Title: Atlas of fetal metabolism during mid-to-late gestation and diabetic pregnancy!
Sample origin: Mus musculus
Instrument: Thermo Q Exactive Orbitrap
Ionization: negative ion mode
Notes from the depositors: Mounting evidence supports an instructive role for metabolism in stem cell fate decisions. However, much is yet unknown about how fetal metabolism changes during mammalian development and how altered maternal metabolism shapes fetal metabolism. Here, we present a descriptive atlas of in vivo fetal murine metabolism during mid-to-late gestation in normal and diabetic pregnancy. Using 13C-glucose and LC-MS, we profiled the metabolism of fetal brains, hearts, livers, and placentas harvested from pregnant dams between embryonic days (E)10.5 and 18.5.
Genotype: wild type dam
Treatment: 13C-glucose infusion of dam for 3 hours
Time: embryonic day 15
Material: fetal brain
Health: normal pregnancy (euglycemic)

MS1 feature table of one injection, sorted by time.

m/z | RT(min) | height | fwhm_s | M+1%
182.9762 | 5.13 | 1.7e4 | 60 | -
80.0103 | 5.13 | 1.3e4 | 38 | -
118.0213 | 5.13 | 1.2e4 | 25 | -
254.0146 | 5.18 | 2.0e5 | 19 | -
338.0721 | 5.18 | 1.7e5 | 19 | -
298.9558 | 5.18 | 1.5e5 | 19 | -
206.0764 | 5.18 | 5.2e4 | 22 | -
124.9527 | 5.18 | 4.7e4 | 16 | -
336.0564 | 5.18 | 4.5e4 | 19 | -
124.9750 | 5.18 | 3.8e4 | 19 | -
146.0653 | 5.18 | 3.7e4 | 19 | -
336.0776 | 5.18 | 3.3e4 | 16 | -
203.0036 | 5.18 | 3.1e4 | 19 | -
125.9894 | 5.18 | 2.8e4 | 19 | -
203.0505 | 5.18 | 2.8e4 | 22 | -
124.9851 | 5.18 | 2.6e4 | 16 | -
216.0980 | 5.18 | 2.5e4 | 16 | -
94.9915 | 5.18 | 2.2e4 | 60 | -
203.1141 | 5.18 | 2.0e4 | 16 | -
264.0871 | 5.18 | 1.9e4 | 19 | -
137.0231 | 5.18 | 1.9e4 | 53 | -
457.1551 | 5.18 | 1.8e4 | 16 | -
114.9566 | 5.18 | 1.7e4 | 123 | -
145.0605 | 5.18 | 1.6e4 | 25 | -
213.1848 | 5.18 | 1.6e4 | 41 | -
146.9720 | 5.18 | 1.4e4 | 16 | -
122.0233 | 5.18 | 1.3e4 | 22 | -
99.0072 | 5.23 | 8.9e4 | 22 | -
425.1085 | 5.23 | 8.5e4 | 16 | -
199.1083 | 5.23 | 7.2e4 | 31 | -
346.0900 | 5.23 | 5.7e4 | 16 | -
344.0742 | 5.23 | 5.1e4 | 19 | -
299.0069 | 5.23 | 4.2e4 | 19 | -
230.1025 | 5.23 | 4.0e4 | 31 | -
185.0206 | 5.23 | 3.6e4 | 25 | -
180.0323 | 5.23 | 3.5e4 | 22 | -
315.0380 | 5.23 | 3.1e4 | 12 | -
199.0166 | 5.23 | 3.1e4 | 25 | -
329.0650 | 5.23 | 2.7e4 | 19 | -
346.0801 | 5.23 | 2.5e4 | 16 | -
137.0342 | 5.23 | 2.1e4 | 41 | -
216.0139 | 5.23 | 2.0e4 | 79 | -
316.0334 | 5.23 | 1.7e4 | 12 | -
317.0174 | 5.28 | 2.1e5 | 25 | 10
389.0839 | 5.28 | 1.4e5 | 19 | -
259.1293 | 5.28 | 1.2e5 | 34 | -
380.9877 | 5.28 | 1.1e5 | 31 | -
155.0448 | 5.28 | 7.7e4 | 31 | -
373.0531 | 5.28 | 7.3e4 | 41 | -
403.1110 | 5.28 | 7.1e4 | 19 | -
125.0048 | 5.28 | 3.1e4 | 16 | -
121.0492 | 5.28 | 3.0e4 | 25 | -
379.9914 | 5.28 | 2.6e4 | 31 | -
437.1684 | 5.28 | 2.3e4 | 15 | -
277.0142 | 5.28 | 1.9e4 | 15 | -
199.0270 | 5.33 | 1.6e5 | 25 | -
325.0349 | 5.33 | 1.0e5 | 19 | -
199.0634 | 5.33 | 8.7e4 | 12 | -
199.0443 | 5.33 | 7.8e4 | 35 | -
199.0247 | 5.33 | 6.1e4 | 28 | -
450.9789 | 5.33 | 6.0e4 | 31 | 19
222.0971 | 5.33 | 5.7e4 | 38 | -
379.0145 | 5.33 | 5.1e4 | 31 | -
293.1137 | 5.33 | 4.7e4 | 31 | -
422.1426 | 5.33 | 4.5e4 | 22 | -
199.0752 | 5.33 | 4.2e4 | 25 | -
347.0172 | 5.33 | 4.0e4 | 19 | -
199.0214 | 5.33 | 3.5e4 | 19 | -
129.0373 | 5.33 | 2.9e4 | 72 | -
437.0377 | 5.33 | 2.7e4 | 12 | -
78.9572 | 5.33 | 2.6e4 | 31 | -
281.0515 | 5.33 | 2.4e4 | 12 | -
239.0167 | 5.33 | 2.0e4 | 19 | -
224.0368 | 5.33 | 1.7e4 | 19 | -
158.0446 | 5.33 | 1.5e4 | 28 | -
261.1489 | 5.33 | 1.4e4 | 25 | -
242.0775 | 5.38 | 1.7e5 | 25 | 10
390.0793 | 5.38 | 1.4e5 | 31 | 17
182.9368 | 5.38 | 1.1e5 | 60 | -
225.0330 | 5.38 | 8.9e4 | 25 | -
407.0674 | 5.38 | 7.3e4 | 19 | -
80.9729 | 5.38 | 7.2e4 | 28 | -
621.1087 | 5.38 | 6.8e4 | 19 | -
265.0089 | 5.38 | 6.5e4 | 31 | -
302.0143 | 5.38 | 6.1e4 | 28 | -
363.1052 | 5.38 | 5.8e4 | 22 | -
388.0802 | 5.38 | 4.3e4 | 35 | -
610.1687 | 5.38 | 4.2e4 | 22 | -
503.0548 | 5.38 | 4.1e4 | 19 | -
632.1509 | 5.38 | 3.9e4 | 19 | -
236.9926 | 5.38 | 3.5e4 | 28 | -
429.0490 | 5.38 | 3.2e4 | 22 | -
643.0899 | 5.38 | 3.0e4 | 16 | -
411.0300 | 5.38 | 3.0e4 | 31 | -
297.0139 | 5.38 | 2.8e4 | 28 | -
254.9946 | 5.38 | 2.7e4 | 28 | -
406.0724 | 5.38 | 2.4e4 | 19 | -
477.0589 | 5.38 | 2.3e4 | 12 | -
191.0429 | 5.38 | 2.3e4 | 41 | -
324.9924 | 5.38 | 2.0e4 | 25 | -
409.0740 | 5.38 | 1.9e4 | 22 | -
166.0769 | 5.38 | 1.7e4 | 79 | -
226.9532 | 5.38 | 1.7e4 | 47 | -
381.0664 | 5.38 | 1.7e4 | 22 | -
458.9648 | 5.38 | 1.5e4 | 19 | -
199.0685 | 5.44 | 1.5e5 | 25 | -
192.0322 | 5.44 | 1.3e5 | 51 | 16
146.0808 | 5.44 | 1.2e5 | 28 | -
157.0241 | 5.44 | 9.3e4 | 25 | -
198.9641 | 5.44 | 7.9e4 | 28 | -
420.1267 | 5.44 | 5.9e4 | 35 | -
399.0500 | 5.44 | 5.3e4 | 19 | -
413.0457 | 5.44 | 4.4e4 | 19 | -
443.0455 | 5.44 | 3.9e4 | 22 | -
261.0112 | 5.44 | 3.8e4 | 31 | -
199.0588 | 5.44 | 3.5e4 | 28 | -
113.0342 | 5.44 | 3.3e4 | 31 | -
393.1159 | 5.44 | 3.3e4 | 25 | -
190.9827 | 5.44 | 2.5e4 | 38 | -
318.9956 | 5.44 | 1.9e4 | 35 | -
230.9853 | 5.44 | 1.8e4 | 85 | -
432.1059 | 5.44 | 1.8e4 | 22 | -
233.0406 | 5.44 | 1.6e4 | 19 | -
286.9908 | 5.44 | 1.4e4 | 13 | -
514.0977 | 5.44 | 1.4e4 | 25 | -
402.9696 | 5.44 | 1.3e4 | 19 | -
381.0301 | 5.49 | 1.8e5 | 54 | 15
191.0487 | 5.49 | 1.2e5 | 22 | -
190.9479 | 5.49 | 1.0e5 | 38 | -
391.0321 | 5.49 | 8.7e4 | 16 | -
129.0346 | 5.49 | 5.6e4 | 35 | -
129.0227 | 5.49 | 4.2e4 | 25 | -
158.0275 | 5.49 | 3.9e4 | 25 | -
369.0598 | 5.49 | 3.8e4 | 22 | -
363.0736 | 5.49 | 3.1e4 | 19 | -
402.1064 | 5.49 | 3.0e4 | 35 | -
373.1008 | 5.49 | 2.0e4 | 13 | -
77.0131 | 5.49 | 1.8e4 | 66 | -
621.2119 | 5.49 | 1.5e4 | 22 | -
228.2041 | 5.49 | 1.5e4 | 28 | -
414.1244 | 5.49 | 1.2e4 | 13 | -
171.0650 | 5.54 | 2.1e5 | 35 | 9
157.0492 | 5.54 | 7.0e4 | 329 | -
261.0056 | 5.54 | 3.4e4 | 35 | -
148.0616 | 5.54 | 3.3e4 | 22 | -
199.0547 | 5.54 | 3.2e4 | 25 | -
210.0795 | 5.54 | 2.8e4 | 142 | -
217.0148 | 5.54 | 2.7e4 | 35 | -
182.9785 | 5.54 | 2.5e4 | 22 | -
390.0357 | 5.54 | 2.5e4 | 16 | -
450.9468 | 5.54 | 2.4e4 | 31 | -
164.9538 | 5.54 | 1.9e4 | 76 | -
182.9496 | 5.54 | 1.7e4 | 76 | -
326.9830 | 5.54 | 1.5e4 | 22 | -
349.0514 | 5.54 | 1.4e4 | 22 | -
190.9901 | 5.59 | 1.1e5 | 28 | -
435.0880 | 5.59 | 1.1e5 | 22 | 18
191.0276 | 5.59 | 9.6e4 | 44 | -
371.9734 | 5.59 | 7.6e4 | 47 | -
129.0019 | 5.59 | 6.0e4 | 28 | -
433.1217 | 5.59 | 5.8e4 | 22 | -
213.0007 | 5.59 | 5.2e4 | 29 | -
298.9626 | 5.59 | 4.1e4 | 19 | -
412.1085 | 5.59 | 3.0e4 | 41 | -
171.0401 | 5.59 | 2.9e4 | 78 | -
295.9934 | 5.59 | 2.5e4 | 28 | -
465.0876 | 5.59 | 2.4e4 | 16 | -
236.0591 | 5.59 | 2.2e4 | 22 | -
127.0386 | 5.59 | 2.1e4 | 79 | -
392.1664 | 5.59 | 1.9e4 | 16 | -
166.0600 | 5.59 | 1.8e4 | 22 | -
131.0699 | 5.59 | 1.6e4 | 69 | -
433.0722 | 5.59 | 1.6e4 | 22 | -
386.1810 | 5.59 | 1.3e4 | 31 | -
187.0963 | 5.65 | 7.8e4 | 29 | -
116.1032 | 5.65 | 7.5e4 | 22 | -
191.0450 | 5.65 | 7.4e4 | 19 | -
191.0258 | 5.65 | 7.0e4 | 50 | -
190.9504 | 5.65 | 7.0e4 | 41 | -
129.0569 | 5.65 | 6.1e4 | 47 | -
116.0834 | 5.65 | 5.0e4 | 22 | -
129.0231 | 5.65 | 4.4e4 | 22 | -
265.0437 | 5.65 | 4.4e4 | 28 | -
116.0660 | 5.65 | 4.1e4 | 19 | -
129.0325 | 5.65 | 3.7e4 | 16 | -
191.0544 | 5.65 | 3.6e4 | 31 | -
129.0129 | 5.65 | 3.6e4 | 35 | -
116.0739 | 5.65 | 3.3e4 | 19 | -
279.0979 | 5.65 | 2.9e4 | 28 | -
343.0522 | 5.65 | 2.4e4 | 19 | -
105.0542 | 5.65 | 2.3e4 | 277 | -
308.0982 | 5.65 | 1.9e4 | 22 | -
191.0328 | 5.65 | 1.7e4 | 19 | -
365.0828 | 5.65 | 1.6e4 | 16 | -
384.0958 | 5.65 | 1.6e4 | 19 | -
306.0572 | 5.65 | 1.3e4 | 16 | -
152.9944 | 5.70 | 1.2e5 | 25 | -
233.0771 | 5.70 | 1.1e5 | 28 | -
376.1175 | 5.70 | 7.6e4 | 41 | -
116.0370 | 5.70 | 6.0e4 | 25 | -
